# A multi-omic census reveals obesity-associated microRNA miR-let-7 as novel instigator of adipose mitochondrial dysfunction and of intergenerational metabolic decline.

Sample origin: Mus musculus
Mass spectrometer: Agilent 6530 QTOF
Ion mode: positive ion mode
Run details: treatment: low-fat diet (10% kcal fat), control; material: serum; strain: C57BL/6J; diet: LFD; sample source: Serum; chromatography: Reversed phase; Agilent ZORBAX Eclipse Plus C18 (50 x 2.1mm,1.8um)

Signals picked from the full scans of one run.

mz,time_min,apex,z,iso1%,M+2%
843.406,4.65,1.1e3,1,51,67
657.369,4.65,9.1e2,-,-,-
475.326,4.66,1.5e3,-,-,-
453.343,4.66,9.6e2,-,-,-
125.095,4.66,9.6e2,-,-,-
416.246,4.66,7.6e2,-,-,-
627.974,4.66,2.1e3,3,109,-
488.271,4.67,3.6e3,-,-,-
493.228,4.67,2.0e3,-,-,-
449.182,4.67,1.7e3,-,-,-
361.172,4.67,8.6e2,-,-,-
282.166,4.67,8.1e2,-,-,-
309.132,4.67,7.3e2,-,-,-
632.341,4.67,1.1e3,-,-,-
102.128,4.67,9.8e2,-,-,-
952.952,4.67,7.8e2,2,93,-
357.160,4.68,7.2e2,-,-,-
76.040,4.68,3.2e3,-,-,-
304.212,4.68,2.6e3,-,-,-
81.071,4.68,2.6e3,-,-,-
216.064,4.68,1.4e3,-,-,-
145.046,4.68,8.7e2,-,-,-
1045.543,4.69,3.3e3,1,63,21
696.436,4.69,2.2e3,1,44,-
357.235,4.69,1.6e3,-,-,-
666.390,4.69,1.5e3,-,-,-
523.779,4.69,1.1e3,2,39,-
359.713,4.69,8.1e2,-,-,-
169.087,4.69,2.5e3,-,-,-
636.344,4.69,1.0e3,-,-,-
269.171,4.69,8.7e2,-,-,-
90.507,4.69,7.4e2,-,-,-
641.295,4.69,7.4e2,-,-,-
229.041,4.70,3.3e3,-,-,-
198.128,4.70,1.2e3,-,-,-
103.956,4.70,7.3e2,-,-,-
172.956,4.70,7.0e2,-,-,-
199.134,4.70,3.3e3,-,-,-
156.102,4.70,2.1e3,-,-,-
207.060,4.70,1.4e3,-,-,-
